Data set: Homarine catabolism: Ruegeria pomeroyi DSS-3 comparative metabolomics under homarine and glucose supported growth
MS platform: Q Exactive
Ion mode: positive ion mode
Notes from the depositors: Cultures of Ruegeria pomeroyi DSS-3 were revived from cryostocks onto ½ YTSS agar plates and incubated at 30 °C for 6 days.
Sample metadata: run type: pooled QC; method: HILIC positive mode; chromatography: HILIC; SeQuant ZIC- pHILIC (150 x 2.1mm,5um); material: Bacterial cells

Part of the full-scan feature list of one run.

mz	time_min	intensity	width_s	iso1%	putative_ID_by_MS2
60.0451	0.07	8.7e6	2	5
128.1182	0.07	1.4e6	2	-
104.0709	0.07	3.3e5	1	-
102.0917	0.07	2.6e5	2	-
124.0870	0.08	2.8e6	3	6	C6H10N3+
98.0716	0.08	2.8e6	2	4	C4H8N3+
130.0498	0.08	6.8e5	3	-
137.0821	0.08	5.7e5	2	7
125.0822	0.08	4.0e5	2	-
197.1032	0.08	2.7e5	2	-
178.1086	0.08	2.4e5	3	-
196.1190	0.08	2.3e5	2	-
153.0769	0.08	1.8e5	2	-
96.0560	0.08	1.8e5	3	-
72.0450	0.08	1.7e5	3	-
111.0667	0.08	1.6e5	3	-
179.0926	0.09	3.9e6	2	-	C8H11N4O+
126.0662	0.09	1.3e6	3	5
100.0635	0.09	1.1e6	2	-
72.0688	0.09	6.6e5	2	-
71.0610	0.09	3.2e5	2	-
212.0738	0.09	3.1e5	3	-
149.0821	0.09	2.1e5	2	-
214.0893	0.10	3.9e7	3	-
84.0561	0.10	4.7e6	3	-
85.0401	0.10	2.2e6	3	3
216.0851	0.10	1.8e6	3	11
141.0003	0.10	1.2e6	3	-
123.0791	0.10	1.0e6	2	-
161.0820	0.10	5.1e5	2	-
91.0547	0.10	4.5e5	2	8
81.0453	0.10	4.4e5	3	-
68.0501	0.10	4.3e5	2	-
107.0606	0.10	3.5e5	2	-
82.0531	0.10	3.2e5	2	-
159.0302	0.10	2.7e5	3	-
105.0450	0.10	2.0e5	3	-
371.1008	0.10	1.9e5	2	32
167.0926	0.10	1.9e5	3	-
120.0557	0.10	1.7e5	3	-
160.0227	0.10	1.6e5	3	-
73.0654	0.11	3.2e5	3	-
101.0600	0.11	2.5e5	3	-
97.0764	0.11	3.5e5	1	-
126.1026	0.11	3.1e5	1	-
114.0664	0.11	1.7e5	8	-
74.0970	0.11	1.0e7	1	-
102.1281	0.11	9.8e5	2	6
139.1229	0.11	9.4e5	1	-	C8H15N2+
100.1124	0.11	7.2e5	3	7
118.0653	0.11	6.5e5	8	-
88.0762	0.11	5.6e5	2	4
113.1075	0.11	5.1e5	2	-
114.0915	0.11	4.9e5	2	-
72.0814	0.11	2.4e5	4	-
73.0403	0.11	2.3e5	6	-
212.2119	0.11	2.2e5	1	-
123.0553	0.11	2.2e5	6	-
167.1542	0.11	2.1e5	1	-
184.1807	0.11	1.9e5	1	-
100.0509	0.11	1.8e5	2	-
157.1334	0.11	1.8e5	1	-
171.1854	0.11	1.7e5	1	-
141.1385	0.11	1.7e5	1	-
116.1072	0.11	1.7e5	2	-
90.0918	0.12	1.7e5	10	-
284.1966	0.13	2.4e5	17	17
194.0845	0.13	2.1e5	12	-
339.2639	0.13	2.1e5	17	23
338.3414	0.14	2.9e5	6	25
80.0500	0.22	4.0e5	19	6
118.0653	0.54	2.8e5	14	-
276.1955	1.18	4.8e5	536	-
60.0451	1.18	1.9e5	3	-
417.2274	1.21	8.8e5	8	16
92.0373	1.21	7.4e5	75	-
417.7291	1.22	4.0e5	7	34
640.3167	1.22	4.3e6	10	-
816.4216	1.22	1.1e6	9	40
300.1982	1.22	3.9e5	8	9
136.1120	1.22	3.7e5	370	-
674.5041	1.22	3.0e5	10	38
623.3087	1.22	2.0e5	10	-
614.4459	1.23	2.4e5	8	33
617.4652	1.23	1.7e5	10	-
622.3058	1.24	5.8e5	11	-
642.3231	1.24	3.2e5	10	-
573.2506	1.26	3.4e5	10	31
178.1588	1.26	1.9e5	129	-
568.2956	1.26	7.4e7	12	28
641.3201	1.26	1.3e6	11	-
524.2698	1.26	1.1e6	14	-
609.3223	1.26	8.8e5	11	30	C27H49N2O13+
616.4620	1.26	4.9e5	11	-
762.4121	1.26	2.2e5	10	37
558.4207	1.26	7.2e5	12	31	C27H56O10 [M+NH4]+
556.4056	1.26	4.0e5	12	-
596.3263	1.26	3.5e5	10	-
390.2220	1.26	1.8e5	10	-
450.2335	1.26	1.7e5	12	-
123.0998	1.27	2.4e5	110	-
480.2430	1.27	2.0e5	15	-
498.3634	1.28	6.3e5	14	-
556.2960	1.30	2.5e5	12	-
437.2201	1.30	1.9e5	15	-
454.3368	1.30	4.8e5	12	25
587.2738	1.30	3.6e5	13	-
424.2897	1.30	1.9e5	11	-
584.2912	1.30	2.2e5	16	-
525.2736	1.31	3.0e5	15	-
60.0644	1.31	1.7e5	40	-
586.2698	1.31	1.4e6	12	-	C24H44NO15+
464.2122	1.31	5.9e5	15	-
496.2744	1.32	5.5e5	15	-
501.3820	1.32	3.3e5	15	-
150.1276	1.32	2.6e5	406	-
122.0965	1.33	2.4e6	474	-
452.2486	1.33	1.2e6	18	-
500.3790	1.33	1.2e6	15	-
440.3213	1.33	9.1e5	17	-
436.2173	1.33	8.0e5	14	-
243.1826	1.33	3.4e5	19	-
499.3667	1.33	1.8e5	13	-
586.3056	1.34	3.3e5	15	-
60.0451	1.34	2.5e5	35	-
470.3327	1.34	1.8e5	12	-
497.2789	1.34	1.6e5	15	20
412.2902	1.35	2.1e5	16	-
366.2480	1.36	2.8e5	17	-
441.3246	1.36	2.0e5	18	-
433.2180	1.37	2.4e5	14	26
426.3050	1.37	2.3e5	16	-
392.1909	1.37	6.9e6	18	18	C17H30NO9+
408.2222	1.37	2.7e6	18	-
453.2524	1.37	2.9e5	15	-
442.3372	1.39	1.4e6	19	25
396.2950	1.39	1.2e6	19	-
365.1996	1.39	4.2e5	16	-
380.2638	1.39	2.1e5	19	-
364.1961	1.42	2.2e6	17	-
397.2985	1.42	2.9e5	17	15
383.2828	1.42	2.5e5	16	-
338.1441	1.43	6.3e5	7	18
409.2256	1.43	5.4e5	19	-
361.1963	1.43	5.2e5	13	21
343.0995	1.43	2.7e5	7	19
394.1955	1.43	2.1e5	16	-
514.2854	1.43	3.1e6	18	27	C22H44NO12+
470.2591	1.43	1.6e5	15	-
348.2012	1.45	4.5e5	15	21
320.1699	1.45	2.5e7	15	15
338.2532	1.45	2.5e6	18	17	C16H36NO6+
382.2794	1.45	1.2e6	16	-	C18H40NO7+
338.2168	1.45	7.5e5	15	18
368.2630	1.45	2.2e5	19	-
83.0609	1.47	1.9e6	468	-
322.1752	1.47	5.1e5	14	11
324.2012	1.49	1.1e6	13	-	C14H30NO7+
303.1434	1.49	5.0e5	16	-
384.2951	1.50	1.5e6	18	21
588.2856	1.50	2.1e5	19	-
322.2219	1.50	1.7e5	17	-
367.2686	1.50	3.2e5	17	-
325.2048	1.51	1.6e5	11	-
324.2376	1.51	1.1e6	14	-	C15H34NO6+
308.1700	1.51	2.0e5	14	-
338.1805	1.52	2.2e6	8	14	C14H28NO8+
316.2115	1.52	1.4e6	17	-
308.2426	1.52	1.9e5	15	-
290.1594	1.52	1.7e5	13	-
317.2149	1.53	2.7e5	15	-
325.2410	1.53	1.9e5	14	-
326.2533	1.54	3.0e5	14	-
149.0232	1.55	4.0e5	20	-
350.2170	1.56	1.7e5	12	-
99.0444	1.56	1.6e6	21	-
309.2267	1.56	5.5e5	13	16
287.1485	1.58	5.0e5	12	-
322.1857	1.60	5.2e5	11	17
118.0653	1.60	3.9e5	95	-
294.1543	1.60	3.4e5	7	15
249.1330	1.64	1.9e6	10	13	C11H21O6+
220.1460	1.64	4.0e5	15	-
251.1850	1.64	3.1e5	11	-
230.1748	1.64	2.6e5	15	14
266.1595	1.65	3.3e6	11	12	C11H24NO6+
163.1327	1.65	5.5e5	11	10
244.1906	1.66	2.3e5	11	18
228.1956	1.66	2.2e5	30	-
352.1599	1.66	1.7e5	11	-
223.1174	1.70	2.5e5	8	-
171.1490	1.71	6.1e5	12	10
240.1438	1.71	3.9e5	9	12
195.1226	1.71	2.1e5	9	-
196.1695	1.76	2.5e5	13	-
432.2800	1.76	1.8e5	13	-
388.2536	1.79	2.1e5	13	18
99.0920	1.79	5.6e5	9	6
193.1433	1.79	1.9e5	9	-
156.1382	1.81	3.8e5	11	-
185.1727	1.83	1.8e5	17	-
267.1436	1.85	1.8e5	8	-
284.1700	1.85	2.4e5	8	12
184.1694	1.86	1.6e6	16	-
344.2275	1.86	2.2e5	10	-
300.2012	1.92	1.8e5	8	-
272.1852	2.00	3.1e5	21	-
239.1486	2.00	2.2e5	7	-
151.0913	2.02	1.9e5	8	10
100.0760	2.07	2.6e5	23	-
133.0858	2.12	2.6e5	5	-
114.0915	2.12	3.6e6	6	-	C6H12NO+
102.0916	2.12	6.5e5	14	6
284.1336	2.12	1.7e5	5	-
195.1225	2.12	8.2e6	5	9
212.1489	2.12	1.5e6	5	8
130.0862	2.13	1.9e5	7	7
115.0948	2.13	2.3e5	6	4
239.1387	2.14	4.4e5	26	-
213.0730	2.19	2.8e5	4	13
110.0602	2.22	2.1e5	7	-
249.1329	2.22	2.0e5	3	14
284.1700	2.22	1.1e6	3	12	C11H26NO7+
267.1435	2.22	6.1e5	3	10
135.0964	2.22	4.1e5	7	16
264.1075	2.22	1.8e5	3	13
314.1846	2.23	2.8e5	4	-
202.1799	2.23	4.1e6	5	11
168.1229	2.23	7.1e5	2	7
151.0963	2.24	1.4e6	2	7
132.1018	2.24	1.8e5	4	-
100.0760	2.25	3.7e5	8	6
86.0605	2.29	2.1e5	230	-
124.0393	2.40	4.3e5	15	7
200.2371	2.44	7.5e5	52	-
118.0653	2.73	2.6e5	25	-
123.0553	2.78	3.4e5	20	8
118.0652	3.14	2.4e5	11	-
153.0736	3.42	6.6e5	22	-
171.0842	3.43	1.3e6	22	7
118.0653	3.59	2.6e5	40	-
170.0810	3.68	1.1e6	14	-
87.0922	3.86	8.4e5	1	-
568.2961	3.86	5.9e5	1	29
101.0713	3.86	3.3e5	1	-
181.1271	4.11	1.2e6	7	-
164.1007	4.13	3.3e5	7	-
144.1746	4.13	2.1e5	10	-
130.1590	4.13	3.1e6	8	9	C8H20N+
568.2958	4.32	4.4e6	1	28
87.0921	4.32	8.8e5	1	-
111.0919	4.32	6.5e5	1	-
97.0764	4.32	4.0e5	1	-
202.1799	4.32	3.3e5	1	-
609.3223	4.32	3.0e5	1	-
126.1026	4.32	2.1e5	1	-
640.3170	4.32	2.0e5	1	-
118.0653	4.45	2.5e5	41	-
88.0762	4.54	4.2e5	14	-
383.1526	4.58	1.6e5	38	-
118.0653	4.58	2.6e5	6	-
166.0800	4.61	5.6e5	47	-
118.0653	4.72	2.7e5	23	-
144.1381	4.93	2.1e5	25	-
268.1036	4.94	6.5e6	31	11
136.0617	5.04	1.7e6	25	-	C5H6N5+
166.0861	5.28	1.0e6	31	10	C9H12NO2+
120.0809	5.29	8.2e5	31	-
118.0653	5.31	3.1e5	22	-
174.1363	5.47	2.5e5	30	-
143.0832	5.56	2.1e5	3	-
143.0832	5.58	2.6e5	1	-
87.0921	5.59	2.9e6	1	-
101.0713	5.59	9.4e5	1	-
568.2960	5.59	7.8e5	1	29
85.0765	5.59	3.5e5	1	-
111.0919	5.59	3.3e5	1	-
103.0869	5.59	3.3e5	1	-
73.0766	5.59	2.5e5	1	-
97.0764	5.59	2.2e5	1	-
126.1026	5.59	1.7e5	1	-
98.0716	5.59	1.6e5	1	-
86.0605	5.59	1.7e5	3	-
143.0832	5.62	4.1e5	2	-
123.0998	5.76	2.2e5	307	-
142.0712	5.80	2.2e5	2	-
143.0831	5.85	1.3e6	10	-
143.0831	5.94	1.6e6	5	-
98.0906	6.02	2.3e5	14	12
141.0736	6.04	8.7e7	26	-
143.0831	6.04	2.2e6	16	-
142.0797	6.05	2.5e7	26	-
97.0843	6.05	7.7e5	13	-
98.0906	6.06	2.5e5	11	-
138.0549	6.06	2.4e6	25	7	C7H8NO2+
199.1267	6.06	2.1e6	22	-
97.0844	6.06	7.8e5	9	7
200.1335	6.07	6.1e5	21	12
92.0373	6.07	7.3e5	525	-
140.0676	6.07	3.4e5	24	-
143.0780	6.08	4.9e5	24	-
147.0915	6.08	1.6e5	394	-
61.0404	6.27	2.2e5	18	-
136.1120	6.28	2.8e5	65	-
161.0920	6.48	1.7e5	48	-
137.0457	6.76	3.5e5	22	-
162.0760	6.96	5.1e5	19	8
90.0918	6.98	5.8e5	14	-
132.1019	7.11	4.7e5	16	-
196.1159	7.16	1.9e5	28	-
138.0882	7.18	2.5e5	27	-
197.1222	7.22	1.0e6	27	-
107.0720	7.27	1.9e5	2	7
136.0505	7.29	7.6e5	13	-
107.0720	7.29	2.1e5	2	-
154.0803	7.29	1.9e5	12	-
153.0770	7.32	3.3e6	13	-
169.2570	7.32	8.2e5	10	-
127.0727	7.32	3.9e5	15	-
164.0565	7.32	4.1e5	11	-
84.1265	7.32	2.4e5	11	-
85.1326	7.33	3.1e7	15	3
66.1160	7.33	1.6e6	14	3
68.1301	7.33	6.5e5	15	-
118.0518	7.33	2.1e5	3	-
178.1225	7.34	1.6e5	291	-
107.0720	7.34	1.9e5	2	-
186.0385	7.34	1.8e5	11	-
84.1265	7.36	2.1e5	4	-
118.0518	7.37	2.8e5	3	-
119.0527	7.39	2.6e5	12	-
233.0892	7.42	1.1e6	10	5
118.0518	7.42	3.4e5	5	-
234.0768	7.42	3.7e5	175	-
139.0302	7.43	1.8e5	13	-
117.0485	7.43	1.5e7	14	-
133.0989	7.45	1.4e6	15	7
116.0515	7.45	3.8e5	13	-
112.0508	7.45	3.4e5	14	-
136.1120	7.45	2.4e5	113	-
118.0518	7.47	3.1e5	2	-
87.0922	7.48	5.3e5	1	-
141.0737	7.48	3.4e5	1	-
568.2959	7.48	1.8e5	1	-
101.0713	7.48	1.8e5	1	-
87.0939	7.49	4.8e5	16	-
146.9802	7.50	2.2e5	210	-
118.0653	7.50	2.9e5	101	-
86.0605	7.51	2.4e5	88	-
190.1072	7.55	8.2e5	53	-	C8H16NO4+
171.1127	7.56	1.2e6	186	9	C8H15N2O2+
118.0653	7.59	3.0e5	5	-
118.0653	7.61	3.3e5	3	-
180.0081	7.63	7.5e5	15	-
181.0112	7.64	4.3e7	15	3
60.0451	7.67	2.3e5	37	-
118.0653	7.68	3.1e5	7	-
61.0404	7.68	1.8e5	22	-
139.0501	7.70	2.2e5	13	-
60.0645	7.71	2.4e5	38	-
114.0915	7.76	2.5e5	100	-
182.1530	7.76	1.7e5	17	-
124.1001	7.78	3.2e7	16	0
118.0864	7.78	6.5e6	27	-
123.0969	7.78	9.0e5	15	-
118.1228	7.78	1.2e6	23	-
123.1031	7.78	2.8e5	16	-
119.0897	7.80	3.6e5	25	9
118.0653	7.86	3.3e5	33	-
141.0737	7.87	9.2e5	1	-
142.0800	7.87	2.8e5	1	-
137.0457	7.89	4.2e5	17	6
141.0737	7.91	2.5e6	1	6
142.0800	7.91	8.0e5	1	-
568.2962	7.91	3.5e5	1	-
87.0922	7.91	2.9e5	1	-
117.0486	7.91	2.0e5	1	-
111.0919	7.91	2.0e5	1	-
97.0765	7.91	1.6e5	1	-
139.1426	8.10	4.3e5	15	7
141.0736	8.14	1.5e6	1	6
124.1001	8.14	1.0e6	1	-
181.0113	8.14	9.7e5	1	-
142.0799	8.14	4.6e5	1	6
87.0922	8.14	2.2e5	1	-
87.0921	8.25	2.1e6	2	-
141.0736	8.25	1.8e6	2	7
85.1327	8.25	1.4e6	2	-
124.1001	8.25	1.2e6	2	-
181.0113	8.25	1.0e6	2	-
101.0712	8.25	1.0e6	2	-
142.0799	8.25	5.8e5	2	-
568.2960	8.25	4.0e5	2	-
103.0869	8.25	3.5e5	2	-
141.1133	8.25	3.2e5	69	-
85.0765	8.25	2.9e5	2	-
111.0919	8.25	2.8e5	2	-
97.0764	8.25	2.7e5	2	-
139.0178	8.25	2.0e5	2	-
199.1268	8.25	1.8e5	2	-
